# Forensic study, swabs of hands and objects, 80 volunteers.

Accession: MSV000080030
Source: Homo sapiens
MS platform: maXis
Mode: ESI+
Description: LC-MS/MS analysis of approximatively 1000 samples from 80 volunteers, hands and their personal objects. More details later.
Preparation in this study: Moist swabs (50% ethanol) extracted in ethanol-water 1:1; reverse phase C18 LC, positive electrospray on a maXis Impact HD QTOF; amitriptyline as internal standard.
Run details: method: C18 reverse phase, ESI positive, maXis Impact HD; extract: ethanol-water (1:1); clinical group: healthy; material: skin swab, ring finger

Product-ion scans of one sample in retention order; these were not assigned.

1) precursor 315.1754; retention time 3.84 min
(93.0686, 3545)
(97.0708, 3491)
(99.0808, 3333)
(132.1015, 3386)
(139.0447, 3281)
(143.0986, 3440)
(146.0385, 3704)
(148.0803, 3545)
(149.0614, 6294)
(150.0583, 3916)
(152.0446, 3281)
(155.0844, 3809)
(159.0832, 5659)
(245.0660, 4233)
(293.0487, 3333)
(297.1819, 3757)
(313.1712, 7036)
(315.1799, 10000)

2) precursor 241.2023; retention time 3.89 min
(84.0837, 668)
(95.0949, 572)
(101.0633, 484)
(107.1248, 475)
(123.0851, 677)
(123.1149, 2489)
(125.0624, 510)
(125.0935, 528)
(140.1386, 519)
(142.0825, 607)
(143.1056, 712)
(185.0499, 624)
(195.1037, 493)
(218.0990, 510)
(219.0954, 580)
(230.1448, 501)
(238.0955, 510)
(241.2029, 10000)

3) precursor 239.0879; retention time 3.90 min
(76.0413, 1522)
(81.0690, 1041)
(112.8956, 925)
(123.1213, 1060)
(136.0720, 963)
(138.9883, 1214)
(140.1418, 1194)
(175.1394, 1060)
(177.1101, 1349)
(185.1130, 1118)
(192.1412, 1060)
(197.0690, 944)
(209.0759, 1310)
(213.0382, 1214)
(217.0932, 1483)
(222.1573, 1041)
(227.1001, 1542)
(239.0875, 10000)

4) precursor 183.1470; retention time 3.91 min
(97.0629, 3279)
(121.0994, 2888)
(123.0409, 3999)
(127.0062, 3333)
(127.0913, 3279)
(136.0697, 3279)
(139.0798, 2944)
(141.9522, 3389)
(147.0731, 3445)
(156.1382, 10000)
(157.1757, 3889)
(159.9639, 3555)
(162.0022, 3110)
(165.1232, 3611)
(167.1016, 2444)
(170.0600, 2056)
(181.0391, 3279)
(183.1456, 9668)

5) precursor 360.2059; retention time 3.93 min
(76.0394, 4885)
(89.0622, 6396)
(127.1113, 4766)
(132.1744, 4477)
(163.0810, 3953)
(169.0891, 4128)
(179.1103, 5174)
(216.1772, 4651)
(230.1302, 5638)
(241.1755, 5059)
(251.1975, 4128)
(253.0684, 4302)
(269.0946, 4128)
(283.1756, 4243)
(325.2493, 3953)
(326.2285, 4885)
(343.2063, 3953)
(360.2018, 10000)

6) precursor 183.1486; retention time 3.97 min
(74.8860, 2585)
(85.0654, 2156)
(86.0344, 2328)
(93.0666, 2284)
(95.0523, 2585)
(99.0431, 2759)
(111.0801, 2328)
(113.9669, 3362)
(119.0844, 2371)
(133.0788, 2585)
(137.1338, 2198)
(152.0543, 2629)
(154.1105, 3018)
(156.1398, 9268)
(156.1711, 2500)
(162.0655, 2544)
(170.0937, 3447)
(183.1463, 10000)

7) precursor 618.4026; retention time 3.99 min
(95.0852, 2747)
(133.0839, 3462)
(147.1061, 2776)
(199.1169, 2150)
(200.0549, 2747)
(234.1458, 2150)
(248.1499, 2030)
(367.1739, 2896)
(402.2576, 2090)
(419.0592, 2090)
(420.1505, 2090)
(422.1780, 2119)
(491.1293, 2239)
(492.7695, 2388)
(494.2356, 2268)
(603.0141, 2059)
(616.3210, 2059)
(618.4088, 10000)

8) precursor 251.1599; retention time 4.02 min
(95.0445, 2108)
(95.0832, 1868)
(117.0711, 1626)
(121.0971, 2350)
(123.0761, 1687)
(148.0849, 1597)
(149.0963, 2319)
(184.0228, 1747)
(185.1003, 2620)
(191.1014, 1597)
(199.1000, 2350)
(200.0898, 1656)
(202.8990, 1927)
(203.0237, 1687)
(206.1085, 2198)
(229.0994, 2289)
(242.1615, 2229)
(251.1612, 10000)

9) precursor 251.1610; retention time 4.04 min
(84.0527, 3669)
(99.0430, 2766)
(107.0836, 2712)
(109.1007, 3457)
(113.0603, 3618)
(121.1015, 3245)
(142.9985, 2874)
(165.0883, 3882)
(170.0521, 2979)
(191.0789, 3086)
(193.0846, 2712)
(205.1080, 3403)
(224.0992, 3618)
(230.0874, 3882)
(240.0994, 2979)
(241.1108, 3882)
(243.1059, 2766)
(251.1581, 10000)

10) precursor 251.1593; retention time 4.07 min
(93.0800, 2363)
(111.0383, 2489)
(117.0928, 3333)
(122.0661, 2913)
(136.1184, 2700)
(137.0873, 2700)
(165.1064, 3123)
(177.0917, 2405)
(177.1181, 2742)
(203.1032, 2489)
(210.1120, 2405)
(219.0925, 2659)
(230.1238, 2489)
(231.1109, 2869)
(233.0825, 2448)
(233.1475, 2700)
(241.1111, 2573)
(251.1610, 10000)

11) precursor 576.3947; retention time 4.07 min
(113.0773, 2681)
(124.0806, 2754)
(159.0480, 2500)
(177.1155, 2644)
(197.0830, 2644)
(223.0858, 2610)
(244.1114, 2537)
(254.1134, 3008)
(289.1447, 2573)
(311.1235, 2463)
(454.2868, 2681)
(460.2934, 2898)
(485.3316, 2391)
(541.6035, 3188)
(561.3457, 2610)
(568.5929, 2428)
(573.2994, 3044)
(576.3925, 10000)

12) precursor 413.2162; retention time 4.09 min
(107.0810, 2118)
(119.0888, 2118)
(177.1076, 3083)
(196.0714, 2430)
(227.1272, 2710)
(233.1494, 2399)
(273.1473, 2180)
(295.1725, 2274)
(331.4093, 2585)
(346.1576, 2150)
(379.1949, 2399)
(393.2191, 3115)
(397.2391, 3333)
(399.9609, 2242)
(411.1945, 5605)
(411.2082, 3645)
(411.2768, 3022)
(413.2176, 10000)

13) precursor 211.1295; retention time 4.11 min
(105.0305, 3630)
(111.0824, 3352)
(113.0563, 3018)
(133.0989, 3408)
(136.1163, 3018)
(149.0555, 4749)
(149.1054, 3352)
(155.1408, 3296)
(161.0904, 3240)
(181.0983, 3464)
(182.1162, 3855)
(193.1182, 2905)
(193.1589, 6147)
(195.1467, 4414)
(198.0752, 3184)
(198.1031, 3240)
(199.0696, 3464)
(211.1278, 10000)

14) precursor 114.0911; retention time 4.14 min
(77.0815, 1300)
(114.0927, 10000)

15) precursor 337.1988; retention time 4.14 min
(97.0649, 1017)
(133.0875, 1187)
(136.1347, 1048)
(143.0823, 1155)
(145.0863, 1002)
(161.0903, 940)
(167.1408, 1155)
(194.0779, 970)
(199.0443, 955)
(199.0723, 986)
(212.2021, 1233)
(217.0934, 1110)
(238.0957, 955)
(273.1396, 1202)
(280.2523, 1125)
(305.1497, 1078)
(335.1834, 1032)
(337.1967, 10000)

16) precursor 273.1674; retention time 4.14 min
(97.1024, 2500)
(123.1249, 2413)
(125.1010, 3835)
(148.0561, 3447)
(187.1020, 2500)
(187.1591, 2457)
(195.1344, 5044)
(203.1288, 2500)
(209.1135, 3018)
(214.1755, 2500)
(217.0728, 2932)
(228.1380, 3018)
(233.1248, 2500)
(243.1683, 2974)
(255.1667, 3062)
(255.2016, 2544)
(264.1645, 3188)
(273.1652, 10000)

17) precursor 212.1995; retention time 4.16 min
(88.0483, 5482)
(101.0612, 6154)
(113.0624, 10000)
(124.0506, 6826)
(125.9854, 6251)
(133.0580, 6826)
(148.0050, 7498)
(149.0566, 5575)
(151.0557, 6251)
(151.0826, 5769)
(153.0883, 5385)
(169.0684, 8656)
(170.0572, 7113)
(171.1019, 6344)
(173.0593, 6251)
(189.1219, 6344)
(195.1344, 5575)
(202.9302, 7405)

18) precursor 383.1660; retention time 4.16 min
(76.0776, 1281)
(93.0837, 1205)
(123.1180, 1996)
(147.1155, 1638)
(151.0337, 1262)
(153.0952, 1826)
(161.0925, 1281)
(168.0902, 1356)
(177.1047, 1187)
(181.1246, 1243)
(220.1056, 1318)
(233.1095, 2317)
(307.1422, 1224)
(331.1120, 1205)
(340.2059, 1394)
(381.2260, 3521)
(381.2572, 1600)
(383.1665, 10000)

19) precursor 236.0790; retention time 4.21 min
(105.0710, 415)
(131.0796, 432)
(133.0396, 432)
(150.0399, 432)
(155.0699, 2438)
(155.0997, 398)
(156.0791, 484)
(163.0262, 1418)
(172.0550, 432)
(173.0795, 392)
(179.0616, 750)
(181.0583, 398)
(185.0078, 922)
(203.0252, 542)
(214.0826, 836)
(217.1064, 605)
(223.0558, 473)
(236.0787, 10000)

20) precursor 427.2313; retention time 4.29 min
(89.0587, 1978)
(125.0950, 1536)
(148.1186, 1285)
(159.0983, 1267)
(167.1023, 1285)
(173.0858, 1842)
(184.1391, 1305)
(195.0651, 1421)
(211.0844, 1421)
(230.1934, 1362)
(251.0901, 1305)
(321.2043, 1439)
(334.1619, 1459)
(387.2024, 1919)
(387.4537, 1478)
(409.2532, 1382)
(425.2613, 1650)
(427.2294, 10000)

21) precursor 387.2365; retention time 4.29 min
(125.0904, 3450)
(131.0868, 3101)
(149.0616, 2883)
(153.0858, 3318)
(163.0364, 3145)
(227.1543, 3538)
(229.1901, 3057)
(269.0821, 3101)
(284.2574, 10000)
(295.2274, 2969)
(310.2793, 3494)
(317.1628, 2969)
(322.2098, 2883)
(362.1533, 3975)
(368.1780, 3057)
(370.2466, 3711)
(385.1355, 3188)
(385.2196, 3755)

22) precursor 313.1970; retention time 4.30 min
(103.0757, 2404)
(130.0759, 1851)
(139.0776, 1707)
(139.1081, 2764)
(142.0732, 1682)
(149.0618, 2235)
(151.1171, 1851)
(153.0907, 1875)
(165.1346, 3342)
(173.1120, 2260)
(241.2008, 1779)
(242.1341, 1707)
(266.0937, 1731)
(277.2183, 2668)
(278.2328, 1851)
(295.2259, 3101)
(296.2267, 2284)
(313.1955, 10000)

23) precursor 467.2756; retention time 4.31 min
(121.0376, 2209)
(123.0425, 2209)
(127.1206, 1423)
(137.0944, 1293)
(157.1186, 1349)
(169.8347, 1610)
(187.1048, 1610)
(221.1240, 1891)
(252.1432, 1405)
(261.1747, 1517)
(322.2526, 1311)
(324.2112, 1854)
(367.2555, 1385)
(390.1702, 1405)
(449.2580, 1985)
(450.2681, 1742)
(452.1459, 1423)
(467.2770, 10000)

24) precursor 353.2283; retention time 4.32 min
(103.0776, 2139)
(117.0725, 1700)
(125.1179, 1649)
(129.0529, 1649)
(139.1055, 1959)
(164.1192, 1830)
(175.0657, 1675)
(177.1074, 1675)
(181.0881, 1649)
(185.0896, 1727)
(204.0646, 1830)
(234.1458, 1675)
(256.2631, 1649)
(273.7255, 1727)
(289.1013, 1675)
(338.1696, 1649)
(351.1904, 2036)
(353.2308, 10000)

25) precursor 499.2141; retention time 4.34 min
(117.0668, 1538)
(133.0844, 2395)
(152.0541, 1648)
(196.0571, 1692)
(215.1337, 1912)
(234.8823, 1582)
(238.0799, 1582)
(279.1888, 1604)
(291.1612, 1560)
(355.1765, 1736)
(389.2157, 1648)
(393.2420, 1626)
(396.2397, 1538)
(474.7474, 1736)
(483.2903, 1626)
(484.2367, 1582)
(497.2418, 2000)
(499.2205, 10000)

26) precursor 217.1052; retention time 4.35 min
(89.0611, 1913)
(109.1069, 1711)
(111.0408, 1779)
(123.1136, 2013)
(127.1117, 5840)
(155.0716, 2181)
(159.0402, 1812)
(163.1376, 1779)
(165.1291, 1744)
(173.0804, 3591)
(174.0859, 1946)
(174.1488, 1744)
(187.0880, 1744)
(194.0775, 1711)
(194.1052, 2013)
(199.1352, 1812)
(209.1303, 2483)
(217.1014, 10000)

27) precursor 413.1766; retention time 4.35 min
(107.0815, 7582)
(111.0801, 7140)
(136.0093, 7140)
(151.1045, 8023)
(175.1261, 8570)
(176.0480, 6924)
(177.1232, 6924)
(210.1118, 6703)
(241.1169, 10000)
(247.1518, 7140)
(270.1062, 6703)
(305.1734, 8350)
(331.7707, 7582)
(343.1308, 6924)
(359.2126, 6924)
(394.2952, 7471)
(411.1397, 7251)
(411.2942, 7140)

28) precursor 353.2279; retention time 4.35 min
(112.0248, 1982)
(121.0271, 2426)
(131.0933, 2130)
(137.0904, 2219)
(165.1266, 1835)
(171.0645, 1982)
(200.1138, 1775)
(200.1588, 2249)
(237.1116, 1835)
(241.1450, 2781)
(248.1748, 1893)
(316.2143, 1893)
(333.0609, 2130)
(334.1865, 1923)
(335.1830, 2278)
(343.1713, 2041)
(351.2104, 3225)
(353.2291, 10000)

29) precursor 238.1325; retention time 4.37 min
(105.0323, 5000)
(109.1006, 4688)
(112.0311, 5547)
(130.1618, 4219)
(149.0540, 4922)
(149.1050, 5156)
(152.1228, 5391)
(153.0854, 5547)
(175.1103, 4922)
(181.0762, 5156)
(193.1149, 5000)
(197.1078, 4297)
(201.1472, 5391)
(203.1102, 5000)
(204.1042, 4375)
(221.1202, 10000)
(223.0511, 4609)
(227.1328, 4609)

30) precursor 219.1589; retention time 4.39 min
(89.0623, 4229)
(127.1101, 4146)
(128.1062, 3660)
(133.0925, 4473)
(143.0818, 3821)
(154.1080, 3088)
(159.1457, 4473)
(161.0850, 4146)
(163.1022, 3984)
(173.0746, 4714)
(183.1314, 4309)
(185.0437, 4065)
(201.1492, 10000)
(201.1812, 4473)
(203.0776, 3171)
(208.0940, 4473)
(209.0529, 3088)
(209.0989, 9185)

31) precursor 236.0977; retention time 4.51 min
(83.0931, 4192)
(88.0446, 2878)
(106.0329, 2930)
(107.0856, 2727)
(125.0955, 3081)
(148.0849, 2576)
(158.1466, 2424)
(177.0888, 3181)
(191.1476, 2524)
(192.1328, 2727)
(197.0552, 3030)
(208.0967, 4041)
(209.0491, 2930)
(216.0954, 2474)
(219.1099, 5454)
(227.0553, 6313)
(233.1430, 2474)
(236.0950, 10000)

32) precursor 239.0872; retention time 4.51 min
(83.0823, 1854)
(84.0982, 1798)
(95.0892, 2163)
(105.0369, 1686)
(133.0901, 2949)
(138.0454, 2275)
(162.9345, 1658)
(178.1225, 3960)
(179.1283, 2163)
(180.1368, 1882)
(190.1239, 1630)
(194.0609, 1630)
(208.0738, 1910)
(209.1074, 2023)
(218.1077, 1686)
(221.1432, 1742)
(228.1044, 1658)
(239.0872, 10000)

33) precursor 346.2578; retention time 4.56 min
(85.0984, 5249)
(108.0878, 5835)
(123.1138, 5498)
(125.0958, 8999)
(141.8149, 5918)
(147.0828, 5835)
(151.1008, 5752)
(171.0751, 6665)
(174.1228, 6831)
(229.1568, 7666)
(235.2087, 5752)
(254.1736, 5498)
(271.2303, 10000)
(293.2047, 6001)
(295.2319, 5498)
(314.1075, 5415)
(328.2438, 6665)
(329.1836, 5415)

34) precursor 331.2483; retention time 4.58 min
(91.0595, 2720)
(113.0973, 3179)
(124.1305, 2595)
(139.1103, 3179)
(141.0891, 2803)
(161.1028, 3223)
(167.0765, 2720)
(170.0367, 2803)
(171.0985, 2803)
(177.8941, 2551)
(211.1340, 4478)
(214.1102, 3306)
(227.1241, 2637)
(245.1063, 3347)
(252.1335, 3389)
(283.1492, 2888)
(295.2243, 10000)
(296.2219, 3264)

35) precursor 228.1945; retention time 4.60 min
(81.0707, 3352)
(95.0445, 3643)
(95.0837, 9131)
(111.1262, 3931)
(123.1169, 3584)
(131.0592, 3525)
(149.1309, 4219)
(151.1095, 7227)
(169.1279, 3584)
(175.1631, 3643)
(176.1510, 3469)
(191.1422, 3525)
(196.1129, 3411)
(204.9601, 3584)
(209.1471, 3872)
(209.1626, 3699)
(211.1688, 4912)
(228.1980, 10000)

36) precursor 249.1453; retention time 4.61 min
(99.0807, 2424)
(122.1034, 1818)
(127.0644, 3232)
(146.1152, 3232)
(165.0194, 2374)
(177.0810, 1465)
(185.0436, 3484)
(187.0882, 3687)
(189.0018, 2273)
(191.0557, 2273)
(213.1629, 2676)
(227.0850, 2474)
(227.1270, 4041)
(231.1290, 2474)
(233.1158, 2273)
(238.1107, 2930)
(243.0936, 2676)
(249.1420, 10000)

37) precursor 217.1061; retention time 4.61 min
(89.0623, 1384)
(110.0350, 1362)
(120.0734, 1406)
(145.1005, 857)
(153.1298, 945)
(155.0694, 1362)
(158.1166, 1077)
(173.0826, 1604)
(174.0572, 1230)
(175.8372, 901)
(188.1392, 1362)
(197.0829, 1450)
(201.0769, 1011)
(203.1257, 1472)
(206.0630, 835)
(207.1144, 857)
(215.0215, 945)
(217.1042, 10000)

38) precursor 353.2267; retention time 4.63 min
(87.0459, 1927)
(101.0633, 1646)
(150.0607, 1620)
(159.0906, 1748)
(159.1257, 1543)
(167.1202, 1594)
(180.1363, 1697)
(183.1369, 1569)
(199.1339, 1980)
(242.0875, 1851)
(263.1024, 1671)
(269.1863, 1646)
(271.1619, 1569)
(313.1711, 1646)
(318.2219, 1980)
(336.1705, 2827)
(351.2165, 6016)
(353.2278, 10000)

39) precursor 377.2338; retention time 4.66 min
(91.0487, 518)
(99.0802, 1235)
(120.1061, 518)
(124.1060, 533)
(165.1267, 599)
(166.1552, 614)
(177.1271, 977)
(178.0671, 673)
(181.0648, 695)
(187.0800, 629)
(190.1021, 533)
(193.1151, 747)
(327.1979, 636)
(345.2080, 1013)
(346.2162, 555)
(375.2362, 636)
(375.2453, 1043)
(377.2355, 10000)

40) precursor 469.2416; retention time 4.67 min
(99.0455, 3811)
(111.0466, 6680)
(125.0971, 5293)
(133.0864, 3677)
(159.0830, 5562)
(189.1168, 3452)
(193.0471, 3318)
(221.1333, 3945)
(225.1143, 3228)
(231.1381, 3408)
(291.1390, 3140)
(365.2425, 4170)
(370.1560, 3452)
(423.2285, 3542)
(449.2144, 3408)
(451.2496, 3184)
(467.2775, 4260)
(469.2423, 10000)

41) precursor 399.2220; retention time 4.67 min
(211.0981, 2703)
(229.1125, 2198)
(247.1201, 4426)
(247.1771, 1191)
(263.2271, 1405)
(265.1286, 1420)
(273.1897, 1298)
(291.1992, 2306)
(319.0891, 1741)
(337.0966, 7129)
(338.1121, 2213)
(355.1107, 10000)
(356.1060, 1893)
(365.2235, 2306)
(373.1222, 1954)
(374.1310, 1359)
(383.2438, 3083)
(399.2204, 2183)

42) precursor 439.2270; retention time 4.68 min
(99.0490, 6279)
(107.0867, 6113)
(115.0794, 5537)
(139.0727, 8101)
(153.0560, 6035)
(161.0901, 6196)
(179.1078, 6196)
(265.1258, 6943)
(277.2030, 5703)
(294.6773, 5537)
(307.1772, 6445)
(336.2152, 5703)
(355.1018, 7935)
(403.2372, 6777)
(419.2872, 6279)
(422.3047, 5786)
(437.2511, 7026)
(439.2312, 10000)

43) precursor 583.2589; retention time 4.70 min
(102.0670, 1237)
(116.1075, 1339)
(148.9869, 6592)
(201.0884, 1339)
(221.1292, 1543)
(276.9608, 1271)
(279.8042, 1305)
(280.8393, 1237)
(301.1935, 2017)
(303.1213, 10000)
(303.1805, 1390)
(304.1270, 2272)
(325.1136, 1288)
(360.1811, 1509)
(472.2221, 1237)
(484.3776, 1322)
(555.5200, 1458)
(581.2522, 1271)

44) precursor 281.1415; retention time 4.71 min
(92.0854, 1399)
(95.0843, 2913)
(99.0787, 1561)
(109.0966, 1469)
(111.0416, 1469)
(139.0469, 1725)
(140.0779, 1399)
(155.1427, 10000)
(177.1313, 1794)
(180.0482, 1561)
(193.0875, 1492)
(195.1287, 1445)
(211.0757, 1376)
(235.1660, 1376)
(237.1853, 1469)
(246.1593, 1584)
(254.0468, 1538)
(265.2189, 1376)

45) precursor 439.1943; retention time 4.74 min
(95.0864, 2471)
(129.0484, 1941)
(137.1360, 2000)
(163.1097, 1853)
(189.1123, 2206)
(191.1229, 2206)
(195.1115, 2118)
(208.1828, 1824)
(224.9779, 2118)
(229.1084, 2089)
(231.1349, 1941)
(259.1223, 2323)
(267.1027, 2971)
(318.2845, 2441)
(403.2655, 2059)
(437.2119, 2147)
(437.2634, 5146)
(439.1938, 10000)

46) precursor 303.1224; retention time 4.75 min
(89.0566, 2930)
(95.0852, 5000)
(138.0361, 2930)
(143.0675, 3232)
(148.9886, 10000)
(167.0994, 2930)
(171.1426, 3789)
(186.1295, 3284)
(208.1283, 3435)
(233.1915, 2930)
(257.2058, 3232)
(259.1574, 3738)
(261.1708, 2930)
(267.1731, 2930)
(268.2084, 2827)
(273.1042, 3284)
(301.1964, 2981)
(303.1194, 4092)

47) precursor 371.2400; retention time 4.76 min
(99.0865, 1210)
(121.0971, 2313)
(127.0688, 1246)
(133.0970, 1228)
(133.9400, 1103)
(143.1007, 1085)
(155.0891, 1263)
(155.1436, 1121)
(186.1132, 1246)
(261.1164, 1085)
(279.0527, 1370)
(301.0894, 1032)
(307.1352, 1085)
(316.1457, 1353)
(329.2121, 1531)
(339.0995, 1263)
(363.1671, 1139)
(371.2386, 10000)

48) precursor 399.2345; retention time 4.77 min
(123.0761, 2214)
(157.0834, 2214)
(169.0787, 2180)
(170.9761, 2111)
(240.2297, 2041)
(241.2415, 2318)
(245.0500, 2595)
(247.1193, 3115)
(285.2232, 2007)
(293.2320, 2180)
(299.3260, 2388)
(343.2929, 2076)
(355.1147, 3218)
(363.2215, 2527)
(369.7122, 2145)
(379.2406, 2111)
(397.1992, 2871)
(399.2339, 10000)

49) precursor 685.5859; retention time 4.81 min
(110.0706, 1666)
(199.1032, 1691)
(217.1199, 1833)
(240.2326, 10000)
(241.2360, 2428)
(242.2343, 1881)
(266.2476, 2549)
(302.2723, 1761)
(343.2937, 6953)
(367.1603, 1761)
(370.2025, 1714)
(425.2395, 2072)
(646.3688, 1786)
(665.3387, 1691)
(682.4035, 2119)
(683.3173, 2405)
(683.3593, 2690)
(683.4034, 1691)

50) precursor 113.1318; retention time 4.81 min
(76.0448, 10000)
(81.0565, 2592)
(97.0630, 7589)
(100.0488, 2221)

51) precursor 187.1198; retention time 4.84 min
(107.0467, 6825)
(127.0936, 7776)
(129.0892, 2697)
(140.1132, 10000)
(163.1125, 7139)
(168.1419, 7933)
(170.1559, 9202)
(181.1328, 8888)

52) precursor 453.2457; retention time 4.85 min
(95.0873, 1700)
(109.0635, 2732)
(113.0985, 1855)
(133.0858, 1675)
(164.0710, 1907)
(209.1145, 1779)
(229.1570, 1779)
(239.0884, 4202)
(249.0561, 2036)
(267.1973, 1855)
(285.1633, 1779)
(313.2310, 1700)
(333.1958, 1779)
(383.2224, 1779)
(413.7093, 1830)
(435.1801, 1855)
(451.2868, 6392)
(453.2473, 10000)

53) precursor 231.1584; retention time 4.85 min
(95.0873, 9537)
(111.1186, 7469)
(119.0953, 6551)
(121.1043, 6667)
(130.8820, 5633)
(131.0935, 7585)
(139.1121, 7010)
(143.9906, 4136)
(148.0585, 10000)
(162.0049, 7816)
(165.0324, 8387)
(191.1095, 4367)
(195.1511, 8272)
(200.1339, 7357)
(203.0580, 5174)
(203.1175, 4826)
(212.1311, 3104)
(226.0649, 6667)

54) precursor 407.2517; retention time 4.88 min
(95.0872, 2091)
(108.0816, 1470)
(121.0382, 2091)
(126.1013, 1387)
(138.1343, 1511)
(139.0495, 2361)
(145.1293, 1345)
(181.0900, 1428)
(217.1109, 1615)
(219.8435, 1511)
(222.1515, 1407)
(251.1925, 1449)
(289.1515, 1842)
(291.1154, 1345)
(389.2432, 2112)
(405.2107, 2029)
(405.2525, 1781)
(407.2536, 10000)

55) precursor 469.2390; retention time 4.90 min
(91.0561, 1765)
(127.1068, 1808)
(133.0769, 1525)
(139.0819, 1525)
(163.1156, 2374)
(199.1111, 1765)
(202.0701, 1677)
(204.0871, 1677)
(209.1147, 1830)
(227.1263, 7363)
(245.1416, 2898)
(281.1385, 1743)
(320.1320, 1591)
(364.2170, 1547)
(453.2449, 5557)
(453.3321, 1765)
(467.2639, 5815)
(469.2371, 10000)

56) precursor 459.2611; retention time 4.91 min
(125.0967, 8047)
(178.0609, 4756)
(183.1150, 4573)
(194.1411, 3901)
(194.9768, 4084)
(227.1251, 10000)
(253.1505, 4451)
(255.1598, 4329)
(259.1571, 4268)
(261.1471, 4084)
(270.2435, 3901)
(273.1687, 5366)
(273.2222, 4939)
(275.0819, 3962)
(283.1855, 4023)
(355.0040, 4023)
(425.2465, 4695)
(446.6873, 3901)

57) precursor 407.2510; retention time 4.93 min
(111.0421, 2891)
(125.0577, 2798)
(139.0500, 5415)
(155.1434, 3394)
(159.0978, 2935)
(163.1120, 3074)
(261.0872, 3027)
(271.1265, 3210)
(343.2115, 2844)
(356.1809, 3210)
(371.2653, 3257)
(371.6906, 3669)
(387.2400, 2708)
(390.2239, 2844)
(392.1150, 2661)
(403.1665, 2661)
(405.2707, 3579)
(407.2485, 10000)

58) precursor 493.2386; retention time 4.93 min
(125.0621, 2368)
(139.0537, 2781)
(143.1077, 2556)
(144.0677, 2708)
(163.1400, 2368)
(174.1225, 2969)
(184.0684, 2593)
(209.1186, 2444)
(211.0924, 3345)
(239.1514, 2556)
(285.1155, 2406)
(285.1692, 2781)
(305.1384, 2482)
(330.1791, 2444)
(398.4306, 2444)
(423.2237, 2444)
(491.3074, 3271)
(493.2369, 10000)

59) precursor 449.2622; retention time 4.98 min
(93.0723, 2834)
(111.1178, 3374)
(115.0751, 2666)
(121.0391, 2666)
(167.0764, 3083)
(167.1098, 2625)
(223.1272, 3208)
(257.1772, 2791)
(303.1905, 2834)
(311.0847, 3083)
(321.2466, 2708)
(335.1251, 2749)
(345.1630, 2791)
(408.2242, 3000)
(430.2176, 2666)
(431.2484, 5459)
(447.3202, 4792)
(449.2635, 10000)

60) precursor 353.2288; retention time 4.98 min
(96.9141, 4917)
(101.0593, 6250)
(109.0571, 5000)
(109.1007, 5752)
(131.0889, 5918)
(155.0629, 8418)
(169.0452, 4917)
(171.0802, 5498)
(189.1685, 5000)
(198.1336, 4917)
(201.8980, 4917)
(217.1694, 5752)
(227.1389, 5000)
(231.1683, 5332)
(247.1708, 5249)
(267.0865, 5332)
(333.2027, 5249)
(353.2327, 10000)

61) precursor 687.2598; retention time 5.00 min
(101.0213, 1239)
(102.0669, 1203)
(161.1001, 1796)
(207.1687, 1167)
(281.1621, 1221)
(285.1574, 1562)
(288.1988, 1185)
(361.6724, 1221)
(387.1819, 1239)
(407.2206, 1203)
(525.3680, 1437)
(618.9982, 1274)
(639.3163, 1293)
(653.3557, 1293)
(670.2313, 1293)
(684.3922, 1257)
(685.3386, 1885)
(687.2622, 10000)

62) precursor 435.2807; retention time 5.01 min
(185.1004, 2708)
(189.0909, 2368)
(225.1032, 2256)
(250.0292, 3083)
(257.1230, 2256)
(275.1415, 3044)
(277.1367, 2781)
(309.1663, 4023)
(329.1365, 2294)
(355.2516, 2256)
(362.9778, 2256)
(398.2627, 2708)
(401.2282, 2368)
(411.1936, 2294)
(413.2035, 2444)
(424.7183, 2294)
(433.2900, 5415)
(435.2752, 10000)

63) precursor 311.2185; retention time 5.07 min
(111.0550, 6001)
(131.0843, 10000)
(138.0969, 6167)
(151.0680, 5249)
(159.1206, 6084)
(161.1078, 5249)
(181.0873, 6416)
(190.0719, 5752)
(214.8467, 5166)
(231.0927, 6001)
(234.1641, 5415)
(241.1295, 5332)
(247.1656, 8584)
(275.0295, 6250)
(283.1490, 6001)
(289.1075, 6831)
(300.1384, 5415)
(309.1823, 5249)

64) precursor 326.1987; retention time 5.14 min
(98.1074, 7280)
(98.9832, 6528)
(109.0632, 4761)
(116.9979, 4897)
(123.1113, 4829)
(143.1077, 6665)
(144.0318, 10000)
(171.1164, 6870)
(183.1716, 7822)
(201.1850, 6328)
(202.1862, 9590)
(214.1098, 4829)
(219.1880, 7212)
(225.0880, 4421)
(250.9964, 5376)
(279.1322, 5034)
(289.1904, 5508)
(326.1939, 8569)

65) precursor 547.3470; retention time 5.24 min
(113.1048, 2974)
(125.1002, 2974)
(132.1014, 3198)
(143.1095, 3198)
(148.1140, 3154)
(170.1170, 3108)
(177.1445, 3154)
(230.2437, 10000)
(239.0859, 3242)
(245.1342, 3108)
(294.1930, 3064)
(371.2406, 3108)
(387.2388, 4595)
(419.2547, 3469)
(511.3301, 4504)
(514.3139, 3242)
(527.3265, 4233)
(531.2880, 3875)

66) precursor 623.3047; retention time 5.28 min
(83.0859, 2073)
(109.1051, 2469)
(116.9464, 1951)
(125.0756, 2164)
(174.2092, 1981)
(178.0902, 2164)
(183.1717, 4116)
(184.1727, 3538)
(189.1520, 2712)
(227.0889, 1951)
(227.1243, 1981)
(435.2011, 2012)
(437.2137, 2012)
(540.0126, 2805)
(569.3699, 2225)
(621.3022, 2225)
(621.4172, 2988)
(623.3075, 10000)

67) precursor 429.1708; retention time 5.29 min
(114.0886, 1427)
(119.0821, 922)
(195.1026, 1315)
(239.1304, 2124)
(254.2501, 1304)
(257.1379, 4080)
(258.1407, 1259)
(275.1514, 5537)
(293.1655, 1910)
(347.1122, 1798)
(365.1303, 10000)
(366.1313, 1382)
(367.1309, 1112)
(383.1384, 3394)
(384.1413, 1472)
(401.1514, 933)
(427.2373, 922)
(427.3688, 978)

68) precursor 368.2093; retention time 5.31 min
(93.0714, 10000)
(97.0668, 5000)
(115.0858, 4825)
(121.1016, 4914)
(137.0965, 6756)
(159.1156, 5439)
(165.1343, 5000)
(169.9407, 5175)
(211.0379, 5264)
(222.1632, 6317)
(261.2193, 4914)
(263.1392, 5353)
(268.2610, 5789)
(275.2009, 5353)
(283.2527, 5353)
(301.1724, 4825)
(352.2717, 8244)
(353.1827, 5439)

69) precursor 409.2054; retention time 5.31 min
(85.0141, 5112)
(86.0657, 4587)
(95.0852, 7368)
(100.0844, 5640)
(103.0493, 10000)
(115.0303, 5186)
(121.0950, 4587)
(143.1127, 4587)
(201.1361, 6167)
(203.1116, 4661)
(217.1664, 4661)
(220.1529, 5488)
(259.1511, 4736)
(311.1689, 4888)
(356.2527, 6392)
(377.1364, 5186)
(393.2896, 4888)
(407.2126, 5264)

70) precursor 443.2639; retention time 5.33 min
(83.0478, 3953)
(93.0684, 4072)
(115.0772, 4192)
(127.0777, 4312)
(139.0515, 4612)
(159.1155, 7485)
(183.1151, 4192)
(201.0852, 4431)
(201.1359, 4492)
(245.2336, 4011)
(273.1698, 4790)
(380.2060, 4612)
(397.2256, 5869)
(399.1098, 5986)
(423.2690, 4011)
(441.2132, 5151)
(441.2567, 4011)
(443.2603, 10000)

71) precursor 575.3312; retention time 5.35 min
(119.0839, 5854)
(137.0940, 3677)
(163.1121, 2854)
(189.1082, 2383)
(199.1279, 2059)
(215.1247, 5234)
(218.1487, 2825)
(227.1255, 3118)
(245.1303, 3882)
(309.8795, 2118)
(399.2281, 3882)
(415.2380, 5410)
(429.2507, 2734)
(519.2979, 2588)
(539.2903, 2206)
(539.3392, 4207)
(557.3060, 10000)
(573.6658, 2118)

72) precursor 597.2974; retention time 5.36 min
(101.0572, 1641)
(115.0820, 1693)
(125.0555, 1693)
(127.0374, 2117)
(133.0878, 1641)
(171.1451, 1852)
(183.1016, 1825)
(184.0982, 1904)
(233.1762, 1772)
(247.1601, 1720)
(288.2526, 2142)
(292.2353, 1852)
(365.2155, 1693)
(411.2255, 2117)
(424.2224, 1879)
(581.3666, 1693)
(595.3026, 1666)
(597.2897, 10000)

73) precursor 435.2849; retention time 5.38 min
(119.0848, 2167)
(121.0398, 2300)
(131.0843, 2400)
(139.0650, 2534)
(149.0760, 2333)
(183.1664, 2034)
(189.1066, 2167)
(198.0972, 2234)
(201.1474, 2666)
(209.9621, 2566)
(245.1187, 2200)
(275.1465, 2467)
(279.2522, 2134)
(341.1259, 2700)
(382.1531, 2866)
(415.2833, 2467)
(433.2535, 2167)
(435.2860, 10000)

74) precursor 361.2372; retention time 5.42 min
(87.0254, 3677)
(87.0421, 3999)
(88.0501, 3730)
(139.0546, 3621)
(169.1174, 3892)
(171.1001, 4487)
(190.1347, 4487)
(203.1408, 5674)
(220.1468, 3567)
(247.1705, 4973)
(264.1703, 4216)
(267.1609, 4702)
(282.2262, 3567)
(330.2085, 4216)
(341.2111, 3784)
(343.2042, 3406)
(359.1444, 4434)
(361.2348, 10000)
